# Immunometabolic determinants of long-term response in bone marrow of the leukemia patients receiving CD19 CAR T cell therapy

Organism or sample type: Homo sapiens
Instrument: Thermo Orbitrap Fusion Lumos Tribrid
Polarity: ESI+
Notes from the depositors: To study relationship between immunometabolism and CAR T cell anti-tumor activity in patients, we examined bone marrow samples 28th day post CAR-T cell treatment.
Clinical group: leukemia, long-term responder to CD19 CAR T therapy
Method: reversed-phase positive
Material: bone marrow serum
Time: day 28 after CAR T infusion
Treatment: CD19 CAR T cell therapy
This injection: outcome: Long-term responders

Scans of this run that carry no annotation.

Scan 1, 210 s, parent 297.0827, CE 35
strong (>30%): 73.047 91.057 283.030
medium (5-30%): 65.933 84.955 93.015 93.070 225.043 265.019 266.999 281.051

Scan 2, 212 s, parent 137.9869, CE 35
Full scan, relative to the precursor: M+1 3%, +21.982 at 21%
strong (>30%): 78.949 114.970
medium (5-30%): 81.070 96.960 137.986

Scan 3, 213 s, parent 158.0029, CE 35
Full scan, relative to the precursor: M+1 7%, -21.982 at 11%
strong (>30%): 78.997 97.007
medium (5-30%): 54.947 60.986 70.941 80.945 106.992 111.968 115.970 116.966 125.002

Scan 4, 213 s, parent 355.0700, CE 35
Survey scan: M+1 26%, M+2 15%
strong (>30%): 73.047 91.057
medium (5-30%): 61.010 74.046 74.050 92.057 92.060 269.978 286.010

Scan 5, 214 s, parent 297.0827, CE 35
strong (>30%): 73.046 91.057 266.999 281.051
medium (5-30%): 84.959 87.050 93.070 225.042 249.132 283.030

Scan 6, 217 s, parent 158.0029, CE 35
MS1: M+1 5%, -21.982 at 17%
strong (>30%): 78.997 97.007 106.992
medium (5-30%): 54.947 55.934 60.986 70.065 70.941 79.949 80.945 111.968 116.966 125.002
weak (<5%): 115.970

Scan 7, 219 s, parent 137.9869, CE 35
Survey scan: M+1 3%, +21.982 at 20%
strong (>30%): 78.949 114.970
medium (5-30%): 81.070 96.960 137.986

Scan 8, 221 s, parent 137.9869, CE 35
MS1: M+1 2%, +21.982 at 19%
strong (>30%): 78.949 114.970
medium (5-30%): 81.070 96.960 137.986

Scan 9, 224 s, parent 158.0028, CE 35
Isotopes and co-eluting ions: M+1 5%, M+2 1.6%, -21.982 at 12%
strong (>30%): 78.997 97.007 106.992
medium (5-30%): 43.018 54.947 55.934 60.986 70.941 79.948 80.945 111.968 115.970 116.966 125.002

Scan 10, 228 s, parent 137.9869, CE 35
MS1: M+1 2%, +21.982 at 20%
strong (>30%): 78.949 114.970
medium (5-30%): 81.070 96.960 137.987
weak (<5%): 95.085

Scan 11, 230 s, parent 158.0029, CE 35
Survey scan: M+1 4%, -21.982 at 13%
strong (>30%): 78.997 97.007 106.992
medium (5-30%): 43.018 54.947 60.986 70.941 79.949 80.945 98.955 111.968 116.966 125.002
weak (<5%): 41.038

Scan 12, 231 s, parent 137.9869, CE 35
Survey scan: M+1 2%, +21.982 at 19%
strong (>30%): 78.949 114.970
medium (5-30%): 81.070 96.960 137.986

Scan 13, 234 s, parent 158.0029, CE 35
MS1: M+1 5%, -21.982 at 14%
strong (>30%): 78.997 97.007 106.992
medium (5-30%): 54.947 55.934 60.986 63.002 70.065 70.941 80.945 98.955 111.968 116.966 125.002

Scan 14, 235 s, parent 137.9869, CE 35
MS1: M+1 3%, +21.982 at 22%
strong (>30%): 78.949 114.970
medium (5-30%): 81.070 96.960 137.986
weak (<5%): 95.085

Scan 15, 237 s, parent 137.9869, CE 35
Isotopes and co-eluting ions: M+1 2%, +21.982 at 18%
strong (>30%): 78.949 114.970
medium (5-30%): 81.070 96.960 137.986
weak (<5%): 95.085

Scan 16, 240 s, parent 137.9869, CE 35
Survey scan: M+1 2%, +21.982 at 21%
strong (>30%): 78.949 114.970
medium (5-30%): 81.070 96.960 137.986

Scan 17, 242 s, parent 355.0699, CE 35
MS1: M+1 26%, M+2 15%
strong (>30%): 73.047 91.057
medium (5-30%): 74.046 74.050 92.057 92.060 269.978 285.009 286.009

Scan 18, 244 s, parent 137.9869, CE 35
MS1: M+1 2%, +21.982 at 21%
strong (>30%): 78.949 114.970
medium (5-30%): 81.070 96.960 137.986
weak (<5%): 95.085

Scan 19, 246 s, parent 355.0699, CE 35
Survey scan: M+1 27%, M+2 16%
strong (>30%): 73.047 91.057
medium (5-30%): 74.046 74.050 92.057 92.060 269.977 285.009 286.009
weak (<5%): 61.010

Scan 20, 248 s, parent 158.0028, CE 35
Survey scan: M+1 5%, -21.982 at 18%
strong (>30%): 78.997 97.007 106.992
medium (5-30%): 43.018 54.947 60.986 70.941 79.949 80.945 98.955 111.968 116.966 125.002
weak (<5%): 115.970

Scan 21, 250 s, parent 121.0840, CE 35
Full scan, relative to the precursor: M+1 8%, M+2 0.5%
strong (>30%): 105.061
medium (5-30%): 78.997 92.057 93.061 94.073 95.049 95.076 96.052 97.007 97.055 104.057 106.048
weak (<5%): 49.960 107.051

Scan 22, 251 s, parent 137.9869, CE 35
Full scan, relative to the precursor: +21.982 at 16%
strong (>30%): 78.949 114.970
medium (5-30%): 81.070 96.960 137.986

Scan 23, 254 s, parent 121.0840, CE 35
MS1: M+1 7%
strong (>30%): 105.061
medium (5-30%): 92.057 93.061 95.049 95.076 96.052 97.055 104.057 106.048

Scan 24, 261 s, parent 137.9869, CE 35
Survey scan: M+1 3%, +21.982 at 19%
strong (>30%): 78.949 114.970
medium (5-30%): 81.069 96.960 137.986
weak (<5%): 95.085

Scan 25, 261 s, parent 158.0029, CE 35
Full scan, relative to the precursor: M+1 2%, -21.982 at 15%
strong (>30%): 78.997 97.007
medium (5-30%): 54.947 60.986 70.941 79.949 80.945 106.992 111.968 115.969 116.966 125.002
weak (<5%): 43.018 55.934

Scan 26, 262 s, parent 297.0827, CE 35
strong (>30%): 73.047 91.057
medium (5-30%): 75.026 154.059 225.043 266.998 281.051 283.030
weak (<5%): 66.029 114.081 132.031 169.965 223.027 277.967

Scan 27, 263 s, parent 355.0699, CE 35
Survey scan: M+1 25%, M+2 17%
strong (>30%): 73.047 91.057
medium (5-30%): 74.046 74.050 92.057 92.060 269.979 285.009 286.009
weak (<5%): 93.054

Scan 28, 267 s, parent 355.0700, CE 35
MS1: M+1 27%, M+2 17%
strong (>30%): 73.047 91.057
medium (5-30%): 74.046 74.050 92.057 92.060 269.978 285.009 286.010
weak (<5%): 75.043

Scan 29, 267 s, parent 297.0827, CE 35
strong (>30%): 73.047 91.057 283.030
medium (5-30%): 60.064 225.043 266.999 281.050 290.873

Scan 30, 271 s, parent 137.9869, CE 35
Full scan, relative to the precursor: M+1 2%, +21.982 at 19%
strong (>30%): 78.949 114.970
medium (5-30%): 81.070 96.960 137.986
weak (<5%): 67.054 95.085

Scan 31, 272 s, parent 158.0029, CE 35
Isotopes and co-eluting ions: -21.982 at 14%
strong (>30%): 78.997 97.007
medium (5-30%): 43.018 54.947 60.986 70.942 79.948 80.945 106.992 111.968 115.970 116.966 125.002

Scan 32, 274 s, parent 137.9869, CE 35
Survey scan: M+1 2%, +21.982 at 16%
strong (>30%): 78.949 114.970
medium (5-30%): 81.070 96.960 137.986
weak (<5%): 95.085

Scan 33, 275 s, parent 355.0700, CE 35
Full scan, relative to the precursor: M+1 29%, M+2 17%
strong (>30%): 73.047 91.057
medium (5-30%): 74.046 74.050 92.057 92.060 269.978 285.009 286.009
weak (<5%): 61.010

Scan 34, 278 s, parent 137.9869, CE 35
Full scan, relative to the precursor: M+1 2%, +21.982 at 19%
strong (>30%): 78.949 114.970
medium (5-30%): 81.070 96.960 137.986

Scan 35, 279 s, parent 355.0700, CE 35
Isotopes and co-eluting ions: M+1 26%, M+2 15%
strong (>30%): 73.047 91.057
medium (5-30%): 74.046 74.050 92.057 92.060 269.977 285.009 286.009

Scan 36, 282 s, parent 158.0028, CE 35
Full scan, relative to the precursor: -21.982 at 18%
strong (>30%): 78.997 97.007 106.992
medium (5-30%): 43.018 54.947 55.934 60.986 70.942 79.948 80.945 98.955 111.968 116.966 125.002

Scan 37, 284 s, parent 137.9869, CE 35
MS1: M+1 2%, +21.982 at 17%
strong (>30%): 78.949 114.970
medium (5-30%): 81.070 96.960 137.986

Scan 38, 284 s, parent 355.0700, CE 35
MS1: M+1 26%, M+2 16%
strong (>30%): 73.047 91.057
medium (5-30%): 74.046 74.050 92.057 92.060 269.978 285.009 286.009
weak (<5%): 75.026

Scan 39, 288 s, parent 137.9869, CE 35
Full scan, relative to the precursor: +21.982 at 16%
strong (>30%): 78.949 114.970
medium (5-30%): 96.960 137.986
weak (<5%): 81.070

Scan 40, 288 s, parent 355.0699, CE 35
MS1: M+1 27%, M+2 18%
strong (>30%): 73.047 91.057
medium (5-30%): 74.046 74.050 92.057 92.060 269.978 285.009 286.009
weak (<5%): 61.010

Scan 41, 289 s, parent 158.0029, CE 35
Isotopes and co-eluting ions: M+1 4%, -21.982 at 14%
strong (>30%): 78.997 97.007
medium (5-30%): 54.947 60.986 70.942 80.945 106.992 111.968 116.966 125.002
weak (<5%): 115.970

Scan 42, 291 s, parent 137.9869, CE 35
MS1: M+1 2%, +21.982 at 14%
strong (>30%): 78.949 114.970
medium (5-30%): 81.070 96.960 137.986

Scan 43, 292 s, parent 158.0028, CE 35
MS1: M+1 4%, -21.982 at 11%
strong (>30%): 78.997 97.007
medium (5-30%): 54.947 60.986 70.941 80.945 106.992 111.968 115.970 116.966 125.002

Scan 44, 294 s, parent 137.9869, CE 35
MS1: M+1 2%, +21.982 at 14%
strong (>30%): 78.949 114.970
medium (5-30%): 96.960 137.986
weak (<5%): 81.070

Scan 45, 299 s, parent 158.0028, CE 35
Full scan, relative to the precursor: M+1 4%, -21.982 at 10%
strong (>30%): 78.997 97.007 106.992
medium (5-30%): 54.947 55.934 60.986 70.941 80.945 111.968 116.966 125.002
weak (<5%): 70.065 79.949 98.955

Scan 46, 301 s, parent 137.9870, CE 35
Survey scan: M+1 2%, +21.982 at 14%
strong (>30%): 78.949 114.970
medium (5-30%): 96.960 137.986
weak (<5%): 81.070

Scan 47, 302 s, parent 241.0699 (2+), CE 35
strong (>30%): 84.081 86.096 126.012 156.011
medium (5-30%): 75.026 85.088 93.036 100.021 112.021 125.004 127.020 210.021 211.028 241.070

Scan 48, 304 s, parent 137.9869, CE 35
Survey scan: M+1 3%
strong (>30%): 78.949 114.970
medium (5-30%): 81.070 96.960 137.986
weak (<5%): 95.085

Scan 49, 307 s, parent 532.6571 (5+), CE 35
strong (>30%): 217.082 245.077 586.792 587.043 604.552 604.802 605.053
medium (5-30%): 110.071 181.061 532.657 587.293 605.304 605.553 691.356

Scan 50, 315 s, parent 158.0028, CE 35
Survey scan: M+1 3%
strong (>30%): 78.997 97.007
medium (5-30%): 60.986 80.945 106.992 116.966 125.002

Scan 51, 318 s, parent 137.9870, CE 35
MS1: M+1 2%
strong (>30%): 78.949 114.970
medium (5-30%): 55.934 96.960 137.986
weak (<5%): 81.070

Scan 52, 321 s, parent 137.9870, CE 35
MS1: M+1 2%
strong (>30%): 78.949 114.970
medium (5-30%): 55.934 96.960 137.986
weak (<5%): 81.070

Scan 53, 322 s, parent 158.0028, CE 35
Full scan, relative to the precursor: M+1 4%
strong (>30%): 78.997 97.007 106.992
medium (5-30%): 60.986 75.935 80.945 116.966 125.002
weak (<5%): 63.002

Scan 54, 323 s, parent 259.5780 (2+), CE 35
strong (>30%): 84.080 132.011 194.942
medium (5-30%): 86.006 125.004 126.012 130.086 166.945 167.081 176.933 201.044 217.958 218.943 241.039

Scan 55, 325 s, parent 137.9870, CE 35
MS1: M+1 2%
strong (>30%): 78.949 114.970
medium (5-30%): 55.934 96.960 137.986

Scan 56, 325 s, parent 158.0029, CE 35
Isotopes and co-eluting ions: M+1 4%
strong (>30%): 78.997 97.007
medium (5-30%): 60.986 106.992 116.966 125.002
weak (<5%): 80.945

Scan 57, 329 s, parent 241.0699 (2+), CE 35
strong (>30%): 84.080 85.088 86.096 126.012 183.033 227.005
medium (5-30%): 75.026 93.036 125.004 156.011 161.525 182.025 184.527 200.969

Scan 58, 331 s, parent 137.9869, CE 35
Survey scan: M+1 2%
strong (>30%): 78.949 114.971
medium (5-30%): 55.934 81.070 96.960 137.986

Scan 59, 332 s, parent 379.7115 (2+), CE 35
strong (>30%): 86.096 157.133
medium (5-30%): 70.065 72.081 149.598 149.607 149.617 149.627 149.636 175.119 185.128 379.711 445.251 574.294

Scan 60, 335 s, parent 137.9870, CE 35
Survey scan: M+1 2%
strong (>30%): 78.949 114.970
medium (5-30%): 55.934 96.960 137.986
weak (<5%): 81.070
